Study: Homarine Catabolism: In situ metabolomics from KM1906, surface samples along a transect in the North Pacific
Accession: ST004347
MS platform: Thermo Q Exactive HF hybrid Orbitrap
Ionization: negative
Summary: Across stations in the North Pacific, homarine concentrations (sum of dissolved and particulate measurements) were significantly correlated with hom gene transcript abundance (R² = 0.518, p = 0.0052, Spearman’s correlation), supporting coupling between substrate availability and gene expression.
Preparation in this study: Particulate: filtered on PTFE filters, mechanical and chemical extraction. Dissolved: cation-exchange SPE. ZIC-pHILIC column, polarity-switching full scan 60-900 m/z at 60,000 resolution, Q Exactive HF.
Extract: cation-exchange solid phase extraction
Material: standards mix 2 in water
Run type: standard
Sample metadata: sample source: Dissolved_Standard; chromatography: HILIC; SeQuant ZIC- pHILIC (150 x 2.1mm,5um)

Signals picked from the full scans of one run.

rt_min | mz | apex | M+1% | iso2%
13.54 | 155.946 | 5.5e4 | - | -
13.54 | 116.079 | 5.2e4 | - | -
13.56 | 166.957 | 6.4e4 | - | -
13.57 | 61.001 | 2.8e5 | - | -
13.57 | 215.165 | 6.9e4 | - | -
13.57 | 195.906 | 6.6e4 | - | -
13.57 | 110.939 | 5.8e4 | - | -
13.59 | 115.003 | 2.6e5 | - | -
13.61 | 168.980 | 3.0e5 | - | -
13.61 | 163.024 | 9.2e4 | - | -
13.61 | 228.932 | 8.4e4 | - | -
13.61 | 214.833 | 5.2e4 | - | -
13.62 | 340.931 | 4.2e5 | - | -
13.62 | 339.200 | 6.3e4 | - | -
13.62 | 185.118 | 5.4e4 | - | -
13.64 | 313.811 | 7.4e4 | - | -
13.64 | 243.197 | 5.6e4 | - | -
13.64 | 102.027 | 5.2e4 | - | -
13.65 | 272.884 | 1.4e5 | - | -
13.65 | 263.953 | 8.8e4 | - | -
13.65 | 237.124 | 7.5e4 | - | -
13.65 | 325.185 | 7.2e4 | - | -
13.65 | 276.932 | 6.5e4 | - | -
13.65 | 256.927 | 5.3e4 | - | -
13.67 | 188.939 | 7.1e4 | - | -
13.67 | 235.121 | 6.6e4 | - | -
13.68 | 310.009 | 1.4e5 | - | -
13.68 | 271.228 | 6.1e4 | - | -
13.68 | 173.045 | 5.6e4 | - | -
13.68 | 126.904 | 5.4e4 | - | -
13.70 | 620.020 | 1.1e5 | - | -
13.70 | 118.998 | 7.2e4 | - | -
13.70 | 215.165 | 6.5e4 | - | -
13.70 | 341.931 | 6.4e4 | - | -
13.70 | 283.630 | 6.0e4 | - | -
13.71 | 96.976 | 4.3e5 | - | -
13.71 | 764.051 | 1.5e5 | - | -
13.71 | 249.977 | 7.2e4 | - | -
13.73 | 110.035 | 8.4e4 | - | -
13.73 | 81.045 | 8.4e4 | - | -
13.73 | 244.929 | 7.5e4 | - | -
13.73 | 200.173 | 6.4e4 | - | -
13.74 | 145.051 | 1.5e5 | - | -
13.74 | 269.943 | 1.3e5 | - | -
13.74 | 201.149 | 7.8e4 | - | -
13.74 | 295.265 | 7.8e4 | - | -
13.74 | 172.970 | 7.7e4 | - | -
13.74 | 290.955 | 6.6e4 | - | -
13.74 | 165.040 | 5.5e4 | - | -
13.76 | 290.947 | 1.8e5 | - | -
13.76 | 184.991 | 1.5e5 | - | -
13.76 | 216.934 | 1.3e5 | - | -
13.78 | 89.990 | 4.3e5 | 12 | -
13.78 | 63.999 | 1.3e5 | - | -
13.78 | 365.931 | 1.2e5 | - | -
13.78 | 149.008 | 9.1e4 | - | -
13.78 | 121.040 | 8.8e4 | - | -
13.78 | 148.112 | 7.6e4 | - | -
13.78 | 264.951 | 7.4e4 | - | -
13.78 | 271.228 | 5.9e4 | - | -
13.78 | 172.007 | 5.3e4 | - | -
13.79 | 209.976 | 2.7e5 | - | -
13.79 | 444.905 | 1.9e5 | - | -
13.79 | 132.994 | 1.5e5 | - | -
13.79 | 131.035 | 1.4e5 | - | -
13.79 | 136.051 | 1.1e5 | - | -
13.79 | 138.986 | 1.0e5 | - | -
13.79 | 157.051 | 9.7e4 | - | -
13.79 | 123.055 | 7.6e4 | - | -
13.79 | 107.024 | 6.2e4 | - | -
13.81 | 100.933 | 1.3e5 | - | -
13.81 | 241.996 | 7.1e4 | - | -
13.82 | 289.949 | 2.7e5 | - | -
13.82 | 148.954 | 1.7e5 | - | -
13.82 | 154.974 | 1.5e5 | - | -
13.82 | 94.995 | 1.2e5 | - | -
13.82 | 312.943 | 6.9e4 | - | -
13.82 | 312.856 | 6.7e4 | - | -
13.82 | 652.047 | 6.7e4 | - | -
13.84 | 348.917 | 2.1e5 | - | -
13.84 | 150.962 | 1.6e5 | - | -
13.84 | 271.939 | 7.2e4 | - | -
13.84 | 293.176 | 6.3e4 | - | -
13.85 | 220.939 | 3.9e5 | - | -
13.85 | 211.972 | 7.9e4 | - | -
13.87 | 61.001 | 3.0e5 | - | -
13.87 | 105.018 | 7.4e4 | - | -
13.87 | 243.895 | 7.3e4 | - | -
13.88 | 90.991 | 1.9e5 | - | -
13.88 | 61.017 | 1.1e5 | - | -
13.88 | 159.066 | 9.9e4 | - | -
13.88 | 249.977 | 9.1e4 | - | -
13.88 | 392.924 | 7.6e4 | - | -
13.88 | 111.019 | 5.8e4 | - | -
13.90 | 105.935 | 3.7e5 | - | -
13.90 | 82.029 | 9.7e4 | - | -
13.90 | 82.040 | 8.1e4 | - | -
13.91 | 208.937 | 2.4e5 | - | -
13.91 | 102.967 | 9.4e4 | - | -
13.93 | 132.056 | 3.5e5 | - | -
13.93 | 145.051 | 1.9e5 | - | -
13.93 | 120.056 | 1.6e5 | - | -
13.93 | 163.062 | 1.3e5 | - | -
13.93 | 81.045 | 1.2e5 | - | -
13.93 | 118.040 | 1.1e5 | - | -
13.93 | 133.051 | 1.0e5 | - | -
13.93 | 150.066 | 9.7e4 | - | -
13.94 | 314.947 | 9.4e4 | - | -
13.94 | 227.029 | 8.3e4 | - | -
13.96 | 250.948 | 1.5e5 | - | -
13.96 | 130.040 | 1.1e5 | - | -
13.96 | 336.899 | 7.6e4 | - | -
13.96 | 370.898 | 6.6e4 | - | -
13.98 | 390.914 | 1.1e5 | - | -
13.99 | 90.991 | 2.0e5 | - | -
13.99 | 320.915 | 7.8e4 | - | -
14.01 | 96.984 | 1.8e5 | - | -
14.01 | 171.910 | 1.7e5 | - | -
14.01 | 298.917 | 9.7e4 | - | -
14.01 | 328.887 | 9.1e4 | - | -
14.01 | 123.896 | 5.2e4 | - | -
14.02 | 160.952 | 1.6e5 | - | -
14.02 | 84.008 | 1.3e5 | - | -
14.02 | 81.952 | 1.1e5 | - | -
14.02 | 290.947 | 1.0e5 | - | -
14.02 | 102.027 | 8.9e4 | - | -
14.04 | 236.938 | 1.7e5 | - | -
14.04 | 139.969 | 1.5e5 | - | -
14.05 | 311.169 | 6.6e4 | - | -
14.07 | 107.933 | 1.9e5 | - | -
14.07 | 212.017 | 1.1e5 | - | -
14.07 | 144.110 | 9.2e4 | - | -
14.09 | 102.063 | 6.2e4 | - | -
14.12 | 613.143 | 1.4e5 | - | -
14.12 | 212.132 | 1.3e5 | - | -
14.12 | 146.024 | 9.0e4 | - | -
14.12 | 226.875 | 6.8e4 | - | -
14.13 | 82.040 | 9.0e4 | - | -
14.13 | 315.808 | 8.8e4 | - | -
14.13 | 295.265 | 6.9e4 | - | -
14.15 | 154.965 | 1.3e5 | - | -
14.15 | 709.112 | 1.0e5 | - | -
14.15 | 218.944 | 6.8e4 | - | -
14.15 | 201.149 | 5.8e4 | - | -
14.16 | 305.069 | 4.0e5 | 33 | -
14.16 | 123.901 | 2.3e5 | - | -
14.16 | 61.017 | 1.3e5 | - | -
14.16 | 238.891 | 1.3e5 | - | -
14.16 | 633.127 | 1.2e5 | - | -
14.16 | 200.935 | 8.9e4 | - | -
14.16 | 470.900 | 7.3e4 | - | -
14.16 | 134.046 | 6.8e4 | - | -
14.18 | 612.148 | 2.9e5 | - | -
14.18 | 97.958 | 2.0e5 | - | -
14.18 | 98.963 | 1.9e5 | - | -
14.18 | 711.070 | 1.7e5 | - | -
14.18 | 336.859 | 1.5e5 | - | -
14.18 | 227.025 | 1.1e5 | - | -
14.18 | 452.877 | 1.1e5 | - | -
14.18 | 271.925 | 7.3e4 | - | -
14.18 | 345.043 | 7.1e4 | - | -
14.18 | 272.922 | 6.4e4 | - | -
14.19 | 83.024 | 3.2e5 | - | -
14.19 | 109.040 | 3.2e5 | - | -
14.19 | 196.923 | 2.1e5 | - | -
14.19 | 92.024 | 1.8e5 | - | -
14.19 | 120.056 | 1.5e5 | - | -
14.19 | 148.051 | 1.3e5 | - | -
14.19 | 163.062 | 1.1e5 | - | -
14.19 | 105.045 | 9.9e4 | - | -
14.19 | 150.066 | 9.6e4 | - | -
14.19 | 123.055 | 9.2e4 | - | -
14.19 | 82.029 | 7.4e4 | - | -
14.19 | 196.885 | 6.7e4 | - | -
14.19 | 131.035 | 6.6e4 | - | -
14.19 | 271.228 | 5.3e4 | - | -
14.21 | 130.040 | 9.6e4 | - | -
14.21 | 118.040 | 8.7e4 | - | -
14.21 | 254.911 | 7.2e4 | - | -
14.21 | 218.905 | 6.3e4 | - | -
14.21 | 282.953 | 6.1e4 | - | -
14.21 | 119.034 | 5.7e4 | - | -
14.23 | 330.892 | 1.8e5 | - | -
14.23 | 374.900 | 1.0e5 | - | -
14.23 | 203.869 | 9.3e4 | - | -
14.24 | 196.866 | 9.4e4 | - | -
14.24 | 95.951 | 6.7e4 | - | -
14.24 | 177.040 | 5.2e4 | - | -
14.26 | 348.903 | 2.9e5 | - | -
14.26 | 123.901 | 2.4e5 | - | -
14.26 | 260.874 | 1.0e5 | - | -
14.26 | 249.977 | 8.9e4 | - | -
14.26 | 215.056 | 7.5e4 | - | -
14.26 | 144.975 | 5.6e4 | - | -
14.27 | 172.970 | 8.2e4 | - | -
14.27 | 123.968 | 5.6e4 | - | -
14.29 | 194.868 | 1.1e5 | - | -
14.29 | 365.931 | 1.1e5 | - | -
14.29 | 211.972 | 7.5e4 | - | -
14.29 | 217.108 | 5.7e4 | - | -
